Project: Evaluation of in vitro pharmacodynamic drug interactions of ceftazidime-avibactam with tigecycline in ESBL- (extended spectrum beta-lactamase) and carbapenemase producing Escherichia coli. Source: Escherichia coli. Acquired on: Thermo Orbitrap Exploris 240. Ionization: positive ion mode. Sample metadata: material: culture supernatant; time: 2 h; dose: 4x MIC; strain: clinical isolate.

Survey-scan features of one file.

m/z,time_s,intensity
208.097,101,2.0e6
347.196,101,2.0e6
313.176,101,1.9e6
371.229,101,1.7e6
400.244,101,1.6e6
411.260,101,1.6e6
137.107,101,1.6e6
97.040,101,1.6e6
346.176,101,1.5e6
351.191,101,1.5e6
305.149,101,1.5e6
406.233,101,1.3e6
404.218,101,1.3e6
379.186,101,1.3e6
365.207,101,1.3e6
402.238,101,1.2e6
323.160,101,1.2e6
172.097,101,1.2e6
430.255,101,1.2e6
285.181,101,1.2e6
358.176,101,1.1e6
386.207,101,1.1e6
283.165,101,1.1e6
385.244,101,1.0e6
347.164,101,1.0e6
216.142,101,9.5e5
418.198,101,8.7e5
319.165,101,8.0e5
325.176,101,8.0e5
140.070,101,7.9e5
297.144,101,7.8e5
378.202,101,7.8e5
471.281,101,7.6e5
311.160,101,7.5e5
303.191,101,7.4e5
442.255,101,7.0e5
225.160,101,6.8e5
478.254,101,6.5e5
327.191,101,6.2e5
397.244,101,5.4e5
